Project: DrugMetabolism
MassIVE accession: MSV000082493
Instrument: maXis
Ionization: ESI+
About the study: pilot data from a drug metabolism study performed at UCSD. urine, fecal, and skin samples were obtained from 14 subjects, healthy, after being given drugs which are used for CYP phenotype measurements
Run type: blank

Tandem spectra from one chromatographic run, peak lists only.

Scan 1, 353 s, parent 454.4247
166.1239 (484); 184.1340 (371);
270.3155 (211); 284.8136 (331);
285.8113 (111); 302.1332 (109);
413.2625 (260); 436.4159 (1000);
437.4200 (182); 454.4292 (618)

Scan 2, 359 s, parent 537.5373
186.9477 (63); 281.2969 (306);
282.2811 (1000); 283.2820 (135);
294.9651 (73); 299.3060 (470);
300.3145 (91); 482.4685 (61);
492.8213 (63); 537.5394 (557)

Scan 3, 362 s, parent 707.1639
119.9618 (49); 172.9817 (48);
209.0266 (78); 266.9986 (49);
344.7645 (49); 355.0736 (73);
371.0975 (98); 373.1089 (71);
447.1153 (98); 707.1739 (1000)

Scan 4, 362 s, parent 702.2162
223.0664 (423); 297.0913 (369);
341.0197 (490); 356.0700 (1000);
357.0584 (309); 368.8110 (315);
371.1021 (826); 372.1106 (497);
429.0818 (624); 445.1161 (302)

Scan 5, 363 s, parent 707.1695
190.9021 (69); 223.0586 (63);
224.0632 (53); 284.8142 (45);
311.1617 (43); 356.0652 (43);
357.0781 (76); 371.0993 (93);
373.0980 (42); 707.1689 (1000)

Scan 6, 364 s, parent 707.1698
216.9204 (58); 302.8233 (58);
339.1053 (65); 356.0769 (79);
373.1041 (158); 447.1519 (60);
463.7023 (63); 504.6815 (128);
705.4816 (81); 707.1703 (1000)

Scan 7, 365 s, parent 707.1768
205.0084 (96); 219.9032 (101);
351.7655 (83); 371.8156 (88);
445.1386 (88); 469.3521 (93);
509.7297 (88); 536.3876 (88);
559.5211 (98); 707.1672 (1000)

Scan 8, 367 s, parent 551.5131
184.8855 (453); 197.2284 (535);
289.8601 (419); 295.2774 (535);
313.2979 (558); 352.8062 (500);
418.6984 (523); 424.7245 (465);
543.0045 (419); 551.5212 (1000)

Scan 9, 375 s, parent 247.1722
80.9493 (160); 124.0874 (1000);
125.0856 (64); 148.0825 (102);
164.9595 (102); 190.1179 (171);
206.1379 (96)

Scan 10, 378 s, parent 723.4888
80.9477 (39); 439.2026 (30);
551.3350 (44); 552.3412 (25);
607.3931 (67); 663.4525 (130);
664.4474 (80); 685.4346 (1000);
686.4354 (389); 687.4512 (45)

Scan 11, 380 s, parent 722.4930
190.9047 (49); 495.2738 (78);
551.3317 (95); 552.3435 (44);
607.3934 (98); 608.3951 (49);
663.4521 (385); 664.4652 (107);
685.4362 (1000); 686.4379 (231)

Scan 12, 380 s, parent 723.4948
495.2664 (36); 551.3273 (34);
607.3888 (88); 663.4559 (183);
664.4581 (103); 665.4595 (38);
685.3333 (25); 685.4341 (1000);
686.4406 (270); 687.4382 (58)

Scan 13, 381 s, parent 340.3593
97.1058 (130); 100.0746 (130);
140.1094 (142); 161.9723 (68);
184.8939 (127); 192.1811 (83);
234.0650 (121); 321.3220 (80);
338.3435 (419); 340.3602 (1000)

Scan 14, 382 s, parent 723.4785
495.2563 (41); 551.3304 (74);
607.3964 (127); 608.3963 (30);
663.4517 (150); 664.4342 (30);
664.4768 (31); 685.4351 (1000);
686.4387 (528); 687.4399 (39)

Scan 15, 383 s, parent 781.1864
299.0618 (103); 299.9588 (42);
300.0531 (53); 358.0675 (59);
371.1002 (51); 372.0990 (45);
373.1043 (124); 663.4462 (46);
779.3973 (41); 781.1883 (1000)

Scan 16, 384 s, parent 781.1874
223.0627 (53); 224.0632 (38);
356.0687 (44); 357.0546 (36);
359.0266 (43); 371.1020 (48);
372.0943 (48); 373.1062 (70);
430.1000 (60); 781.1868 (1000)

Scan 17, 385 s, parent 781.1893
124.0890 (60); 223.0437 (43);
355.0717 (93); 356.0619 (67);
357.0617 (94); 371.0962 (70);
373.0989 (111); 446.1201 (85);
736.4890 (55); 781.1844 (1000)

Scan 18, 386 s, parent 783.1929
124.0864 (147); 284.8105 (68);
327.7415 (66); 375.0937 (76);
426.8068 (70); 554.8641 (65);
664.4460 (66); 780.5994 (73);
781.1870 (1000); 783.1862 (642)

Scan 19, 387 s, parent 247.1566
80.9495 (81); 124.0879 (1000);
135.9690 (58); 162.9088 (95);
165.1133 (81); 194.8644 (83);
206.1431 (120); 228.2417 (81);
232.8581 (53)

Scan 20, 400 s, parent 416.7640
80.9479 (1000); 82.9470 (234);
90.9755 (128); 115.9652 (101);
190.9061 (259); 208.9105 (174);
251.8721 (95); 278.2564 (90);
369.8117 (112); 415.1978 (153)

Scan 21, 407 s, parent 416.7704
80.9473 (1000); 82.9457 (199);
90.9778 (172); 217.0921 (135);
250.8512 (111); 327.1850 (93);
330.8096 (102); 341.1567 (123);
360.9996 (99); 414.2729 (163)

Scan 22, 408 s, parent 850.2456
223.0646 (307); 267.0002 (380);
299.0580 (347); 355.0700 (1000);
356.0683 (847); 357.0741 (277);
361.0298 (263); 371.0999 (580);
373.1066 (288); 429.0897 (336)

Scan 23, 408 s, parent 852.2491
223.0641 (322); 355.0685 (1000);
356.0716 (277); 357.0627 (228);
371.1000 (645); 372.1020 (304);
373.0781 (188); 373.1049 (271);
429.0856 (407); 445.1178 (344)

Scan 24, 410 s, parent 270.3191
82.9466 (64); 194.0016 (38);
270.3170 (1000)

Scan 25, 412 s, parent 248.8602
80.9351 (126); 80.9490 (120);
123.1176 (120); 124.0882 (1000);
125.0886 (202); 147.8830 (104);
148.0860 (114); 165.1192 (107);
189.1138 (82); 247.1660 (265)

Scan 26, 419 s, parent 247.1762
80.9510 (80); 85.9932 (47);
124.0867 (1000); 125.0949 (208);
148.0923 (145); 159.0965 (70);
178.8598 (60); 206.1413 (80);
207.1423 (90); 235.9013 (52)

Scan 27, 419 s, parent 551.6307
82.9445 (90); 216.9220 (247);
272.9558 (88); 280.2522 (68);
323.1969 (73); 368.1461 (77);
382.7601 (77); 392.8978 (71);
468.9833 (71); 551.6338 (1000)

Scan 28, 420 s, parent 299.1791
90.9727 (136); 241.1380 (108);
299.1810 (1000)

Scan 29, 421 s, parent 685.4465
80.9483 (1000); 200.8856 (638);
224.0010 (551); 232.8880 (507);
325.1654 (522); 389.8695 (580);
402.7212 (522); 404.9710 (507);
471.3833 (580); 624.9405 (536)

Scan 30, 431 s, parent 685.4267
190.9017 (110); 216.9229 (115);
218.9204 (117); 243.8467 (93);
344.7703 (82); 346.8680 (84);
386.7441 (87); 569.3830 (91);
683.2492 (102); 685.4362 (1000)

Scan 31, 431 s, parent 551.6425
117.9628 (680); 180.8911 (680);
190.8970 (660); 222.8977 (700);
232.9044 (1000); 257.0770 (800);
367.2043 (820); 374.9147 (920);
411.1601 (740); 548.6129 (780)

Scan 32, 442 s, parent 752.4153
291.8708 (95); 478.7428 (84);
489.1819 (81); 520.2595 (132);
689.7669 (86); 693.3499 (222);
709.3815 (1000); 710.3763 (560);
711.3783 (538); 712.3818 (505)

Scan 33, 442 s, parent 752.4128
80.9480 (172); 471.1411 (176);
693.3612 (248); 695.3456 (160);
709.3818 (1000); 710.3833 (555);
711.3746 (605); 711.4310 (160);
712.3877 (514); 750.6710 (154)

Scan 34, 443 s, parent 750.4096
298.8728 (85); 345.9657 (94);
409.7794 (83); 585.4501 (87);
693.3494 (417); 695.3439 (171);
709.3848 (1000); 710.3862 (522);
711.3866 (636); 712.3892 (335)

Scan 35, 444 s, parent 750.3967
216.9211 (112); 331.1451 (137);
693.3496 (137); 694.3495 (107);
695.3589 (105); 709.3100 (79);
709.3786 (1000); 710.3819 (608);
711.3860 (247); 712.3882 (200)

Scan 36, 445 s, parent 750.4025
317.8903 (85); 412.8504 (89);
471.1465 (87); 631.4208 (94);
680.9361 (85); 695.3497 (161);
709.3781 (1000); 710.3925 (404);
711.3787 (915); 712.3909 (286)

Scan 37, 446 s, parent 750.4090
242.8532 (82); 516.7500 (82);
546.8284 (79); 693.3451 (278);
695.3420 (94); 709.3774 (1000);
709.4318 (138); 710.3755 (496);
711.3885 (448); 712.3845 (312)

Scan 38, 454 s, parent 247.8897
83.0625 (56); 84.0632 (68);
124.0872 (1000); 125.0907 (154);
148.0927 (86); 155.9806 (74);
219.9006 (64); 225.9793 (74);
243.8987 (52); 246.2551 (82)

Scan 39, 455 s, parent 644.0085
213.8059 (99); 321.7608 (99);
374.8241 (144); 429.7997 (109);
534.6609 (96); 573.7111 (112);
579.6210 (96); 581.8965 (199);
592.6469 (131); 643.9999 (1000)
